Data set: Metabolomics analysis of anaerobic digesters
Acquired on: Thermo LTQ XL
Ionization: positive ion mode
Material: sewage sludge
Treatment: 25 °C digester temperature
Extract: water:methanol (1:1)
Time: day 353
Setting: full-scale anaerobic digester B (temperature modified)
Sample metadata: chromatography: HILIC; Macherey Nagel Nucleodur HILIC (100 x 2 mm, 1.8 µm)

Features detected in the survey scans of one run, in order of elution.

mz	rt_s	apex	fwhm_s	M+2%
287.116	1051	8.2e4	17	-
146.093	1051	1.5e4	12	-
124.086	1051	1.1e4	27	-
158.986	1051	1.1e4	13	-
240.015	1051	1.0e4	9	-
200.027	1052	2.3e4	23	-
79.990	1052	1.5e4	12	-
256.939	1052	1.0e4	32	-
64.016	1052	8.2e3	14	-
165.109	1053	1.8e5	53	-
257.967	1053	8.0e3	6	-
286.120	1054	2.5e4	13	-
474.974	1054	8.9e3	7	-
273.167	1054	8.3e3	9	-
77.071	1056	2.1e4	25	-
98.975	1057	2.6e4	23	-
325.072	1057	1.9e4	30	-
197.960	1057	9.0e3	16	-
309.098	1058	1.1e4	10	-
191.022	1058	9.5e3	21	-
414.321	1059	2.1e4	38	-
302.305	1059	1.0e4	44	-
317.988	1059	8.6e3	11	-
164.103	1060	2.1e4	29	-
118.086	1060	1.8e4	17	-
146.093	1060	1.6e4	7	-
459.350	1060	9.2e3	11	-
114.091	1061	1.6e4	40	-
104.992	1061	1.0e4	9	-
139.989	1061	9.5e3	85	-
139.992	1061	8.2e3	10	-
268.102	1062	1.1e4	9	-
358.012	1062	9.3e3	10	-
166.113	1062	8.4e3	10	-
551.354	1062	8.2e3	14	-
164.116	1064	2.0e4	13	-
150.094	1064	1.2e4	17	-
306.263	1065	1.4e4	54	-
219.017	1066	1.9e5	70	-
202.027	1066	9.6e3	21	-
146.094	1066	1.7e4	4	-
414.954	1066	1.5e4	12	-
124.094	1067	2.6e4	24	-
77.071	1067	1.9e4	12	-
330.336	1067	8.7e3	24	-
279.158	1068	2.2e4	17	-
199.001	1068	8.0e3	11	-
98.975	1069	1.9e4	9	-
172.907	1069	8.8e3	5	-
273.166	1069	8.8e3	4	-
208.990	1070	9.6e3	10	-
140.001	1071	3.6e5	6	-
163.132	1071	1.5e4	21	-
391.284	1072	1.4e4	63	-
158.985	1072	1.2e4	18	-
81.987	1073	4.2e4	23	-
286.107	1073	1.5e4	34	-
105.042	1073	1.4e4	20	-
503.376	1073	9.5e3	22	-
194.715	1073	8.3e3	67	-
112.896	1074	1.9e4	14	-
255.989	1074	1.2e4	29	-
568.331	1074	1.0e4	19	-
317.988	1074	1.0e4	23	-
612.358	1074	8.2e3	6	-
200.019	1075	2.5e4	9	-
326.067	1075	1.2e4	33	-
243.287	1075	1.0e4	36	-
168.122	1075	9.0e3	20	-
59.061	1075	3.3e4	4	-
77.071	1075	1.8e4	15	-
146.094	1075	1.7e4	18	-
286.108	1075	1.6e4	13	-
480.279	1075	8.4e3	16	-
164.106	1076	5.5e4	18	-
200.027	1076	2.3e4	10	-
83.060	1077	1.2e4	25	-
165.109	1078	1.8e5	8	-
80.992	1078	9.5e3	6	-
202.019	1078	9.2e3	36	-
150.094	1079	1.1e4	22	-
220.021	1080	1.2e4	11	-
200.042	1080	8.7e3	13	-
391.224	1081	8.1e3	24	-
87.091	1082	1.8e4	35	-
158.986	1082	1.4e4	15	-
114.892	1082	1.2e4	29	-
105.042	1083	9.0e3	8	-
268.103	1083	8.3e3	8	-
104.107	1084	1.2e4	30	-
124.095	1085	1.4e4	17	-
117.113	1085	1.0e4	12	-
326.068	1085	8.7e3	5	-
325.072	1086	1.7e4	23	-
223.005	1086	1.1e4	13	-
199.180	1086	9.0e3	80	-
114.091	1087	1.3e4	8	-
166.113	1087	1.3e4	64	-
109.076	1087	1.1e4	13	-
330.336	1088	1.3e4	8	-
242.087	1088	1.2e4	24	-
164.119	1088	1.1e4	13	-
60.057	1088	9.2e3	15	-
139.992	1089	1.2e4	11	-
241.528	1089	8.4e3	23	-
117.113	1090	1.5e4	13	-
165.115	1090	1.2e4	22	-
436.254	1090	8.3e3	10	-
164.122	1090	8.1e3	8	-
524.305	1090	7.8e3	35	-
181.028	1091	3.8e5	10	-
199.001	1092	8.5e3	4	-
59.073	1092	7.9e3	77	-
286.106	1093	1.4e4	22	-
256.939	1094	1.1e4	20	-
158.996	1095	1.7e5	38	-
288.117	1095	1.4e4	29	-
60.057	1095	1.1e4	8	-
364.091	1096	1.7e4	44	-
104.992	1096	1.5e4	28	-
164.116	1097	2.3e4	24	-
220.021	1097	1.0e4	6	-
207.159	1097	9.7e3	19	-
195.122	1098	1.1e4	6	-
164.097	1098	1.1e4	13	-
474.974	1098	9.3e3	9	-
255.989	1098	8.1e3	12	-
74.096	1099	1.1e5	22	-
286.108	1100	1.1e4	5	-
193.143	1100	8.8e3	22	-
200.042	1100	8.2e3	11	-
199.001	1100	8.1e3	14	-
150.094	1102	8.4e3	6	-
325.073	1103	1.9e4	8	-
81.987	1104	4.0e4	39	-
118.086	1104	2.7e4	7	-
79.989	1104	1.8e4	8	-
414.322	1104	1.7e4	10	-
96.921	1104	1.5e4	67	-
326.067	1104	1.4e4	17	-
204.141	1104	1.1e4	4	-
459.349	1104	8.7e3	11	-
112.895	1105	1.9e4	13	-
358.368	1105	1.0e4	29	-
166.112	1105	9.6e3	5	-
274.273	1106	1.5e4	27	-
98.975	1106	1.3e4	6	-
287.116	1107	1.1e5	82	-
146.094	1107	1.7e4	16	-
398.001	1107	8.1e3	6	-
181.028	1108	3.7e5	18	-
164.106	1108	5.2e4	4	-
286.108	1108	1.5e4	5	-
61.047	1108	1.5e4	22	-
60.057	1109	1.0e4	23	-
202.027	1109	9.7e3	39	-
480.279	1109	9.2e3	36	-
151.096	1109	1.4e4	26	-
325.072	1109	1.3e4	25	-
98.975	1110	1.4e4	5	-
117.113	1110	1.3e4	23	-
267.172	1111	1.0e4	34	-
219.036	1111	1.0e4	12	-
420.279	1111	9.8e3	9	-
167.110	1111	9.3e3	22	-
316.001	1112	1.3e4	47	-
455.347	1113	1.5e4	26	-
202.019	1113	1.0e4	6	-
223.005	1113	9.2e3	7	-
184.045	1113	9.2e3	13	-
88.075	1117	8.0e4	87	-
112.895	1117	2.4e4	21	-
105.042	1117	1.5e4	5	-
503.376	1117	9.9e3	22	-
163.132	1117	8.8e3	16	-
181.028	1118	3.2e5	5	-
168.122	1118	1.3e4	13	-
330.336	1118	1.1e4	35	-
104.992	1118	1.1e4	15	-
64.015	1118	3.8e5	5	-
181.028	1119	3.5e5	9	-
164.096	1121	9.5e3	9	-
138.938	1122	1.4e4	81	-
146.099	1122	1.0e4	29	-
243.287	1123	9.8e3	26	-
165.109	1124	2.0e5	47	-
463.306	1125	1.1e4	11	-
256.952	1125	1.0e4	15	-
158.985	1125	1.0e4	16	-
508.331	1125	8.5e3	5	-
611.354	1126	1.2e4	20	-
140.001	1127	3.6e5	64	-
164.116	1128	2.4e4	14	-
524.305	1128	1.2e4	21	-
288.117	1128	1.2e4	15	-
153.090	1128	1.2e4	10	-
104.107	1129	1.5e4	14	-
105.042	1129	1.3e4	28	-
164.079	1129	1.2e4	31	-
181.028	1130	3.4e5	6	-
165.109	1130	2.1e5	11	-
98.975	1130	1.5e4	16	-
117.113	1130	1.4e4	16	-
104.992	1131	1.4e4	14	-
206.991	1131	1.3e4	5	-
82.970	1131	1.2e4	152	-
83.060	1131	1.2e4	25	-
77.071	1132	2.4e4	8	-
286.105	1132	1.4e4	17	-
204.141	1132	1.3e4	25	-
220.021	1132	1.2e4	27	-
219.037	1132	1.1e4	11	-
273.167	1132	8.7e3	11	-
202.027	1132	8.4e3	12	-
200.042	1132	8.1e3	21	-
166.114	1133	1.6e4	16	-
459.350	1133	9.4e3	21	-
163.132	1133	8.9e3	8	-
114.091	1135	1.4e4	13	-
378.321	1135	1.0e4	11	-
80.993	1135	1.2e4	24	-
198.950	1135	9.9e3	9	-
96.921	1135	9.7e3	19	-
384.082	1137	1.8e4	16	-
183.047	1137	1.8e4	7	-
411.321	1137	1.2e4	10	-
278.955	1138	1.6e4	16	-
114.892	1138	1.4e4	4	-
208.990	1138	1.1e4	20	-
77.071	1140	2.0e4	51	-
213.934	1140	1.4e4	30	-
358.368	1140	8.1e3	23	-
286.123	1141	1.2e4	6	-
364.091	1144	1.6e4	41	-
104.992	1144	1.4e4	13	-
480.279	1144	1.3e4	56	-
98.975	1145	1.1e4	17	-
141.005	1145	1.1e4	40	-
309.098	1146	8.5e3	8	-
503.376	1147	1.1e4	35	-
163.132	1147	1.1e4	11	-
77.004	1147	8.9e3	7	-
267.171	1147	7.9e3	29	-
200.026	1149	2.3e4	10	-
286.118	1150	2.7e4	5	-
158.986	1150	1.1e4	9	-
131.162	1150	9.1e3	16	-
200.027	1151	9.7e3	9	-
194.721	1151	8.4e3	14	-
411.321	1151	8.0e3	15	-
112.895	1152	2.9e4	7	-
146.094	1152	1.5e4	19	-
391.284	1152	1.2e4	25	-
181.028	1152	3.6e5	27	-
165.109	1152	2.7e5	17	-
326.066	1152	2.2e4	16	-
455.347	1152	1.4e4	26	-
206.991	1152	1.1e4	48	-
268.099	1152	9.4e3	5	-
218.996	1153	1.7e4	5	-
158.012	1154	7.0e4	34	-
164.117	1154	1.9e4	4	-
199.180	1154	1.1e4	47	-
207.159	1154	9.1e3	22	-
59.047	1154	8.4e3	111	-
141.005	1154	8.0e3	24	-
213.934	1155	1.0e4	21	-
325.073	1156	1.7e4	39	-
286.107	1157	2.0e4	22	-
139.990	1157	1.1e4	12	-
60.045	1157	9.1e3	5	-
124.094	1158	2.4e4	33	-
158.985	1159	1.5e4	13	-
268.102	1159	1.5e4	45	-
286.106	1160	1.5e4	21	-
98.975	1160	1.4e4	23	-
330.336	1160	1.1e4	16	-
459.350	1160	9.3e3	21	-
112.896	1160	1.4e4	5	-
325.068	1160	8.8e3	10	-
202.027	1160	8.0e3	39	-
181.028	1161	3.1e5	15	-
151.096	1161	1.4e4	6	-
164.118	1161	9.2e3	5	-
123.092	1161	8.1e3	4	-
302.305	1161	7.9e3	16	-
164.119	1162	1.2e4	19	-
197.955	1162	8.2e3	10	-
267.171	1163	8.9e3	9	-
378.322	1163	8.0e3	6	-
83.060	1164	1.1e4	41	-
289.112	1164	8.7e3	32	-
64.015	1165	3.8e5	4	-
306.263	1165	1.1e4	21	-
198.950	1165	8.6e3	20	-
354.941	1166	2.1e4	52	-
114.091	1166	2.0e4	12	-
326.068	1166	1.9e4	12	-
220.020	1166	8.2e3	10	-
164.114	1167	4.5e4	8	-
114.091	1167	1.5e4	9	-
164.079	1167	1.3e4	15	-
326.066	1167	1.1e4	25	-
167.110	1167	1.0e4	17	-
87.091	1167	9.3e3	21	-
184.045	1167	8.6e3	12	-
164.106	1168	8.0e4	12	-
286.122	1168	1.4e4	4	-
98.975	1168	1.3e4	14	-
268.097	1169	2.3e4	21	-
364.091	1169	2.1e4	127	-
288.117	1169	1.6e4	13	-
150.094	1169	1.4e4	22	-
289.113	1169	1.1e4	18	-
114.893	1170	1.2e4	15	-
255.989	1170	8.6e3	8	-
241.529	1171	8.8e3	11	-
165.109	1172	2.4e5	25	-
384.082	1172	1.9e4	27	-
237.979	1172	9.6e3	33	-
96.921	1173	1.2e4	23	-
146.099	1173	9.9e3	8	-
59.062	1174	1.1e4	7	-
200.019	1174	1.0e4	12	-
411.321	1174	8.8e3	26	-
178.125	1175	2.5e4	113	-
183.047	1175	1.5e4	16	-
524.304	1175	9.6e3	5	-
64.015	1176	3.6e5	5	-
256.952	1176	8.5e3	5	-
158.986	1177	1.1e4	26	-
141.005	1177	1.0e4	16	-
81.044	1177	7.9e3	18	-
64.015	1179	3.7e5	4	-
74.096	1179	1.2e5	105	-
164.140	1179	1.2e4	12	-
104.992	1179	1.2e4	26	-
200.027	1179	9.8e3	5	-
153.090	1179	8.0e3	13	-
165.109	1183	2.2e5	8	-
287.116	1183	1.2e5	55	-
164.106	1183	6.1e4	12	-
59.059	1183	3.1e4	7	-
64.015	1184	3.7e5	10	-
302.305	1184	9.9e3	16	-
590.425	1184	8.8e3	21	-
120.966	1185	2.9e4	6	-
96.921	1185	1.1e4	19	-
98.975	1186	1.0e4	9	-
286.107	1186	1.2e4	18	-
61.047	1186	1.1e4	35	-
309.098	1188	8.0e3	8	-
184.045	1188	7.9e3	10	-
165.109	1189	2.5e5	5	-
286.118	1189	3.6e4	5	-
325.073	1189	2.0e4	31	-
358.367	1189	1.2e4	30	-
120.966	1191	4.2e4	49	-
124.086	1191	1.1e4	7	-
289.113	1191	9.8e3	31	-
181.028	1192	3.1e5	26	-
82.970	1192	1.0e4	12	-
105.042	1193	1.3e4	11	-
60.057	1193	9.3e3	26	-
217.049	1193	8.1e3	22	-
193.143	1194	8.1e3	30	-
165.109	1195	2.3e5	5	-
146.094	1196	2.3e4	6	-
164.103	1196	1.9e4	7	-
237.978	1196	1.0e4	7	-
378.321	1196	9.6e3	20	-
118.086	1198	2.3e4	13	-
326.066	1198	1.8e4	38	-
98.975	1198	1.3e4	18	-
286.098	1198	8.7e3	7	-
207.158	1198	7.9e3	14	-
268.097	1203	2.2e4	4	-
212.086	1204	8.0e3	40	-
372.347	1204	7.9e3	8	-
181.028	1204	2.6e5	100	-
114.091	1204	1.5e4	14	-
166.116	1205	9.1e3	15	-
590.424	1205	8.8e3	4	-
164.104	1206	2.8e4	18	-
81.987	1206	2.3e4	11	-
82.970	1206	9.8e3	58	-
330.336	1208	1.0e4	53	-
213.934	1208	9.7e3	63	-
112.895	1210	2.5e4	16	-
218.996	1210	1.1e4	32	-
83.060	1210	1.0e4	13	-
194.117	1210	9.3e3	11	-
267.171	1210	8.5e3	4	-
207.158	1210	8.2e3	6	-
325.072	1211	1.6e4	7	-
406.202	1211	9.0e3	47	-
382.028	1211	8.7e3	7	-
384.082	1212	1.5e4	9	-
80.993	1212	1.1e4	22	-
163.132	1212	8.6e3	8	-
